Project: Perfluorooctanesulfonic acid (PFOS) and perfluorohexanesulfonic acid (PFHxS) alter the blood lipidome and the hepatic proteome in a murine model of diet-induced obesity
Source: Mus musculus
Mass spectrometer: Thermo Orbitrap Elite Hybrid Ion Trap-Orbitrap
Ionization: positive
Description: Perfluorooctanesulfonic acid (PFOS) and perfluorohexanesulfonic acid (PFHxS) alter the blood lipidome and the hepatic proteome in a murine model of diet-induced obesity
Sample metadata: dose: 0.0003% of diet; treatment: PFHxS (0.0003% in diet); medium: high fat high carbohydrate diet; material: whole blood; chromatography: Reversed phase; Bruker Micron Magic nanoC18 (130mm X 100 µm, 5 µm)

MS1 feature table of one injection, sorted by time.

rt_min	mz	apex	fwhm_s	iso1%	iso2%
2.94	1260.326	4.2e3	25	-	-
2.94	833.240	4.1e3	26	-	-
2.94	1056.273	3.9e3	18	105	-
2.94	890.233	3.8e3	27	-	-
2.94	584.627	3.6e3	16	54	-
2.94	1262.324	3.3e3	25	-	-
2.94	1226.300	3.2e3	18	-	-
2.94	547.118	3.1e3	18	-	-
2.94	910.237	3.1e3	18	-	-
2.94	621.637	2.5e3	18	94	-
2.94	602.974	2.4e3	17	-	-
2.94	1131.294	2.3e3	18	72	-
2.94	1228.299	2.2e3	18	-	-
2.94	1370.383	2.1e3	18	-	-
2.94	1059.274	2.0e3	18	-	-
2.94	430.913	1.9e3	11	-	-
2.94	1130.293	1.9e3	18	-	-
2.94	1042.266	1.8e3	25	-	-
2.94	1161.342	1.7e3	18	76	-
2.94	1368.381	1.7e3	18	-	-
2.94	548.616	1.7e3	18	-	-
2.94	967.248	1.5e3	27	-	-
2.94	865.266	1.4e3	18	-	-
2.94	775.253	1.4e3	18	-	-
2.94	859.202	1.4e3	18	-	-
2.94	516.944	1.4e3	15	-	-
2.94	913.193	1.2e3	18	-	-
2.94	764.196	1.2e3	16	-	-
2.94	1299.318	1.2e3	18	-	-
2.94	1204.312	1.2e3	18	-	-
2.94	1333.345	1.1e3	24	-	-
2.94	637.093	1.0e3	15	-	-
2.94	1230.297	8.6e2	16	-	-
3.01	684.202	7.0e3	33	50	38
3.01	527.068	2.1e3	21	-	-
3.01	758.221	1.9e3	26	68	33
3.01	659.146	1.2e3	18	-	-
3.05	538.162	1.2e4	33	28	-
3.05	615.139	2.6e3	31	47	-
3.05	425.097	2.1e3	16	-	-
3.05	469.024	1.5e3	12	-	-
3.05	601.087	1.2e3	24	-	-
3.05	1443.401	1.0e3	12	-	-
3.05	507.101	9.8e2	67	-	-
3.09	1185.307	7.4e3	25	-	-
3.09	832.240	5.2e3	27	-	-
3.09	1261.325	4.7e3	27	-	-
3.09	834.239	2.6e3	20	-	-
3.09	1369.382	2.2e3	18	-	-
3.09	1263.324	1.8e3	27	68	-
3.09	447.042	1.6e3	11	-	-
3.09	1235.360	1.4e3	18	-	-
3.09	391.284	1.1e3	34	-	-
3.09	658.146	1.1e3	13	-	-
3.09	1334.345	1.1e3	21	107	-
3.09	1237.360	9.0e2	9	-	-
3.09	968.248	7.6e2	21	-	-
3.09	597.133	7.4e2	18	-	-
3.09	529.072	7.3e2	12	-	-
3.09	670.153	7.2e2	18	-	-
3.11	980.277	3.9e3	18	87	70
3.11	1259.326	3.4e3	25	-	-
3.11	1189.305	3.3e3	25	51	-
3.11	584.127	2.5e3	18	-	-
3.11	1299.362	2.1e3	18	52	-
3.11	1055.297	1.9e3	18	58	-
3.11	1152.322	1.9e3	18	-	-
3.11	1372.381	1.5e3	13	-	-
3.11	1086.322	1.4e3	18	102	-
3.11	1160.341	1.2e3	18	-	-
3.11	622.636	1.2e3	18	74	-
3.11	596.133	1.1e3	19	-	-
3.11	1445.400	1.1e3	13	-	-
3.11	1309.380	6.9e2	9	-	-
3.14	624.236	8.4e2	13	-	-
3.14	873.201	7.0e2	21	-	-
3.16	467.044	1.0e4	6	-	-
3.16	527.158	9.1e3	5	-	-
3.16	430.888	5.6e3	7	-	-
3.16	432.885	4.0e3	7	-	-
3.16	434.882	2.3e3	7	-	-
3.16	428.891	2.0e3	10	-	-
3.20	741.195	2.8e3	35	64	-
3.20	367.991	1.1e3	9	-	-
3.20	389.973	9.3e2	9	-	-
3.20	893.229	8.3e2	19	-	-
3.20	744.193	7.6e2	21	-	-
3.28	371.009	1.1e3	6	-	-
3.28	361.063	7.7e2	6	-	-
3.28	607.210	7.6e2	73	-	-
3.41	527.069	7.7e2	7	-	-
3.46	374.922	9.5e2	7	-	-
3.48	377.882	7.6e3	8	-	-
3.48	492.876	6.9e3	8	-	-
3.48	497.831	5.9e3	8	-	-
3.48	372.926	5.8e3	8	-	-
3.48	612.825	5.6e3	8	-	-
3.48	502.787	5.2e3	8	-	-
3.48	487.920	5.2e3	8	-	-
3.48	607.870	5.2e3	8	-	-
3.48	491.814	5.0e3	8	-	-
3.48	371.865	4.7e3	8	-	-
3.48	606.808	4.6e3	8	-	-
3.48	727.819	4.4e3	8	-	-
3.48	486.859	4.0e3	8	-	-
3.48	722.864	3.8e3	8	-	-
3.48	721.802	3.8e3	8	-	-
3.48	617.780	3.7e3	8	-	-
3.48	602.914	3.2e3	8	-	-
3.48	355.900	3.1e3	8	-	-
3.48	732.774	3.0e3	8	-	-
3.48	475.849	3.0e3	8	-	-
3.48	455.844	3.0e3	8	-	-
3.48	601.853	2.9e3	8	-	-
3.48	367.971	2.7e3	7	-	-
3.48	726.757	2.7e3	8	-	-
3.48	460.799	2.4e3	8	-	-
3.48	360.855	2.4e3	8	-	-
3.48	524.769	2.2e3	8	-	-
3.48	460.815	2.1e3	8	-	-
3.48	384.833	2.0e3	12	-	-
3.48	420.784	2.0e3	12	-	-
3.48	731.713	1.9e3	7	-	-
3.48	392.793	1.9e3	12	-	-
3.48	366.909	1.9e3	8	-	-
3.48	717.908	1.8e3	8	-	-
3.48	470.894	1.8e3	8	-	-
3.48	482.965	1.8e3	7	-	-
3.48	616.719	1.8e3	8	-	-
3.48	378.816	1.8e3	13	-	-
3.48	507.786	1.7e3	8	-	-
3.48	450.888	1.6e3	8	-	-
3.48	690.787	1.6e3	7	-	-
3.48	622.736	1.5e3	8	-	-
3.48	480.805	1.5e3	7	-	-
3.48	837.857	1.4e3	8	-	-
3.48	957.807	1.4e3	8	-	-
3.48	379.878	1.4e3	7	-	-
3.48	502.831	1.3e3	8	-	-
3.48	729.815	1.3e3	7	-	-
3.48	387.837	1.3e3	8	-	-
3.48	501.823	1.2e3	12	-	-
3.48	956.745	1.2e3	7	-	-
3.48	724.859	1.1e3	7	-	-
3.48	482.781	1.1e3	8	-	-
3.48	511.734	1.0e3	7	52	-
3.48	481.903	1.0e3	16	-	-
3.48	597.959	9.5e2	7	-	-
3.48	394.831	9.5e2	8	-	-
3.48	469.832	9.4e2	10	-	-
3.48	432.897	9.4e2	13	-	-
3.48	454.879	9.3e2	8	-	-
3.48	499.827	9.2e2	7	-	-
3.48	728.754	9.1e2	7	-	-
3.48	414.775	9.1e2	12	-	-
3.48	446.885	8.8e2	7	-	-
3.48	575.793	8.1e2	7	-	-
3.48	366.992	7.3e2	15	-	-
3.50	376.820	1.2e4	12	-	-
3.50	496.770	4.5e3	8	-	-
3.50	468.868	4.5e3	12	-	-
3.50	398.802	4.1e3	12	-	-
3.50	611.763	3.4e3	8	-	-
3.50	404.819	3.3e3	12	-	-
3.50	588.817	2.3e3	12	-	-
3.50	583.862	2.1e3	8	-	-
3.50	518.752	2.1e3	12	-	-
3.50	463.912	1.9e3	12	-	-
3.50	737.729	1.4e3	8	-	-
3.50	364.891	1.4e3	10	-	-
3.50	695.742	1.4e3	7	-	-
3.50	578.906	1.3e3	7	-	-
3.50	512.742	1.2e3	13	-	-
3.50	350.914	1.2e3	12	-	-
3.50	540.733	1.1e3	12	-	-
3.50	614.820	1.0e3	8	-	-
3.50	406.924	9.1e2	13	-	-
3.50	493.810	9.0e2	7	-	-
3.50	369.803	8.2e2	7	-	-
3.50	484.832	7.6e2	13	-	-
3.50	354.935	7.2e2	12	-	-
3.50	582.800	6.8e2	12	-	-
3.50	597.775	6.7e2	7	-	-
3.54	370.900	1.2e3	10	-	-
3.54	504.782	9.3e2	13	-	-
3.54	619.775	7.0e2	8	-	-
3.54	638.701	6.9e2	8	-	-
3.57	459.172	8.6e2	83	-	-
3.63	358.070	7.8e2	45	-	-
3.65	430.888	7.7e3	10	-	-
3.65	432.885	7.1e3	10	-	-
3.65	428.891	3.8e3	10	-	-
3.65	434.882	3.3e3	10	-	-
3.65	375.053	1.1e3	16	-	-
3.68	414.828	8.2e2	27	-	-
3.70	424.897	1.2e3	14	-	-
3.70	436.890	9.8e2	25	-	-
3.75	364.944	1.9e3	28	-	-
3.75	560.871	7.0e2	9	-	-
3.80	454.901	9.9e2	25	-	-
3.82	430.853	8.4e2	20	-	-
3.84	386.926	8.3e2	26	-	-
3.87	413.266	1.1e3	28	-	-
3.87	380.969	1.0e3	25	-	-
4.01	374.102	7.0e2	20	-	-
4.04	374.080	6.5e2	78	-	-
4.06	889.233	6.7e3	16	86	61
4.06	1259.326	4.9e3	15	105	110
4.06	1335.344	1.6e3	15	-	-
4.06	1151.325	1.5e3	17	58	-
4.06	1077.306	1.5e3	13	-	-
4.06	981.279	1.4e3	13	66	-
4.06	980.278	1.0e3	12	-	-
4.06	928.268	9.8e2	13	-	-
4.06	801.181	8.8e2	12	-	-
4.06	947.220	8.0e2	12	-	-
4.06	834.239	8.0e2	22	-	-
4.06	585.127	7.2e2	13	-	-
4.06	549.022	6.6e2	22	-	-
4.14	1186.308	1.1e4	15	102	70
4.14	1185.307	9.4e3	16	-	-
4.14	1148.326	9.1e3	17	-	-
4.14	1146.325	8.7e3	16	-	-
4.14	963.251	7.8e3	16	87	78
4.14	761.201	1.9e3	15	-	-
4.14	725.164	1.0e3	21	51	-
4.14	670.155	8.5e2	15	-	-
4.14	628.195	7.2e2	16	-	-
4.14	949.199	6.6e2	21	-	-
4.19	432.885	4.6e3	12	-	-
4.19	391.284	1.2e3	16	-	-
4.19	413.266	1.2e3	16	-	-
4.19	452.870	9.8e2	19	-	-
4.19	454.867	9.0e2	15	-	-
4.19	1080.262	8.0e2	17	-	-
4.19	855.247	7.4e2	13	-	-
4.19	930.226	7.2e2	13	-	-
4.19	621.136	6.8e2	10	-	-
4.21	1058.274	1.3e3	15	-	-
4.21	1227.301	7.9e2	10	-	-
4.21	547.618	7.7e2	12	-	-
4.21	1055.297	7.0e2	21	-	-
4.23	1370.383	8.2e2	22	-	-
4.28	413.057	7.7e2	10	-	-
4.41	1076.284	9.7e2	37	-	-
4.41	401.984	8.9e2	51	-	-
4.41	927.249	8.3e2	35	-	-
4.43	430.888	1.2e4	8	8	73
4.43	428.891	6.5e3	8	-	-
4.43	434.882	4.0e3	9	-	-
4.43	452.870	2.3e3	4	-	-
4.43	614.179	9.8e2	92	41	-
4.43	686.182	7.2e2	27	-	-
4.50	834.220	1.4e4	20	70	48
4.50	1185.307	1.3e4	12	-	-
4.50	1220.344	1.3e4	22	108	88
4.50	963.251	1.2e4	12	93	80
4.50	924.269	1.1e4	20	74	56
4.50	889.233	1.0e4	12	87	54
4.50	998.288	8.7e3	22	94	68
4.50	1259.326	6.1e3	12	124	-
4.50	447.099	5.7e3	20	25	16
4.50	741.195	5.5e3	27	57	-
4.50	855.207	5.5e3	12	81	49
4.50	1294.363	4.7e3	22	121	-
4.50	776.232	4.6e3	22	62	37
4.50	760.201	4.4e3	20	-	-
4.50	1078.262	3.9e3	12	62	-
4.50	521.118	3.8e3	19	-	-
4.50	1077.262	3.5e3	22	-	-
4.50	595.137	3.3e3	19	-	-
4.50	982.257	3.2e3	22	85	54
4.50	653.124	3.1e3	59	43	37
4.50	651.145	3.0e3	81	56	36
4.50	908.239	2.7e3	22	81	48
4.50	1152.280	2.6e3	15	103	49
4.50	669.156	2.6e3	12	-	-
4.50	475.003	2.6e3	15	-	-
4.50	799.183	2.4e3	13	-	-
4.50	832.241	2.2e3	9	-	-
4.50	1151.280	2.2e3	12	-	-
4.50	1334.346	2.2e3	12	79	75
4.50	801.162	2.2e3	13	61	-
4.50	800.183	2.1e3	12	79	-
4.50	762.198	2.0e3	27	50	-
4.50	852.230	2.0e3	27	86	78
4.50	1056.275	1.9e3	19	88	89
4.50	839.175	1.9e3	28	75	73
4.50	727.143	1.9e3	12	63	-
4.50	1097.236	1.9e3	13	82	83
4.50	981.278	1.8e3	12	58	-
4.50	1024.218	1.8e3	18	77	-
4.50	929.226	1.7e3	17	-	-
4.50	565.071	1.7e3	58	-	-
4.50	1003.245	1.7e3	13	81	-
4.50	1000.266	1.7e3	17	64	54
4.50	1054.297	1.6e3	13	-	-
4.50	584.127	1.6e3	22	87	-
4.50	1226.300	1.5e3	13	-	-
4.50	637.093	1.4e3	19	-	-
4.50	628.195	1.4e3	30	-	-
4.50	926.248	1.4e3	25	-	-
4.50	1023.217	1.3e3	13	-	-
4.50	597.133	1.3e3	50	-	-
4.50	950.200	1.3e3	15	68	-
4.50	1171.255	1.2e3	16	115	-
4.50	1368.383	1.2e3	12	119	-
4.50	744.193	1.2e3	31	-	-
4.50	1130.295	1.2e3	44	93	-
4.50	875.181	1.2e3	13	-	-
4.50	621.636	1.1e3	27	-	-
4.50	931.225	1.1e3	13	-	-
4.50	857.185	9.8e2	25	-	-
4.50	547.618	9.8e2	22	-	-
4.50	928.247	9.2e2	22	-	-
4.50	732.774	8.2e2	72	-	-
4.50	743.174	7.7e2	19	-	-
4.50	1022.239	7.5e2	20	-	-
4.50	358.070	7.2e2	66	-	-
4.50	782.188	6.9e2	12	-	-
4.50	864.267	6.8e2	42	-	-
4.50	585.626	6.6e2	42	-	-
4.58	702.214	2.0e3	28	62	45
4.58	836.199	9.9e2	27	-	-
4.58	1074.286	8.1e2	20	-	-
4.58	374.102	8.0e2	56	-	-
4.58	544.118	7.4e2	48	-	-
4.60	523.114	1.0e3	49	-	-
4.60	671.153	8.3e2	44	-	-
4.63	357.049	1.6e3	123	-	-
4.63	550.217	1.1e3	53	-	-
4.63	582.103	1.0e3	112	-	-
4.63	629.194	6.9e2	48	-	-
4.65	425.287	1.5e3	61	31	-
4.65	972.673	8.8e2	91	-	-
4.67	447.123	3.2e3	191	-	-
4.67	506.086	2.5e3	121	-	-
4.67	669.173	2.0e3	92	-	-
4.67	743.193	1.5e3	48	-	-
4.67	617.137	8.7e2	60	-	-
4.67	443.141	7.6e2	122	-	-
4.70	580.124	9.6e2	32	-	-
4.70	624.236	8.9e2	50	-	-
4.70	633.150	6.7e2	7	-	-
4.73	542.120	2.6e3	64	-	-
4.73	687.200	1.3e3	52	-	-
4.77	564.074	2.2e3	79	-	-
4.77	373.104	1.9e3	60	-	-
4.77	369.122	9.0e2	70	-	-
4.77	395.080	7.8e2	52	-	-
4.77	622.136	7.3e2	27	107	-
4.80	393.083	4.7e3	77	-	-
4.80	464.143	4.3e3	107	27	-
4.80	543.117	2.0e3	58	-	-
4.80	522.114	1.2e3	52	-	-
4.80	533.191	1.0e3	61	-	-
4.82	449.121	9.1e2	35	-	-
4.82	607.210	8.5e2	86	-	-
4.84	431.068	1.7e3	110	-	-
4.84	540.159	1.3e3	26	-	-
4.84	529.073	7.6e2	74	-	-
4.84	471.096	7.2e2	28	-	-
4.84	469.081	6.9e2	53	-	-
4.88	541.121	7.2e3	73	-	-
4.88	356.073	4.0e3	52	-	-
4.88	596.133	1.5e3	39	-	-
4.88	394.083	1.2e3	57	-	-
4.88	670.175	8.7e2	91	-	-
4.90	507.083	1.8e3	141	-	-
4.94	1149.326	1.6e3	5	-	-
4.94	1262.326	1.2e3	27	-	-
4.94	737.730	8.2e2	23	-	-
4.94	483.076	6.6e2	99	-	-
4.96	685.203	4.4e3	60	-	-
4.96	759.222	1.4e3	58	-	-
4.96	689.158	1.1e3	55	62	-
4.96	622.736	1.0e3	58	-	-
4.96	392.288	1.0e3	52	-	-
4.99	617.780	9.5e2	63	-	-
5.04	850.251	6.5e3	16	70	49
5.04	1147.326	5.0e3	15	67	56
5.04	1072.307	4.5e3	16	92	82
5.04	1146.325	3.8e3	15	-	-
5.04	1037.270	3.7e3	23	-	-
5.04	1039.269	3.5e3	15	-	-
5.04	816.214	3.4e3	15	-	-
5.04	1221.345	3.1e3	16	-	-
5.04	834.220	2.6e3	15	66	50
5.04	615.139	2.2e3	80	64	-
5.04	998.288	1.8e3	30	-	-
5.04	1223.345	1.8e3	20	-	-
5.04	527.069	1.3e3	63	-	-
5.04	965.250	1.3e3	25	-	-
5.04	601.088	1.1e3	54	-	-
5.04	702.214	7.8e2	25	-	-
5.04	1078.263	7.1e2	23	-	-
5.04	744.193	6.5e2	18	-	-
5.06	684.203	7.0e3	89	-	-
5.06	686.200	2.5e3	86	-	-
5.06	758.222	2.1e3	88	-	-
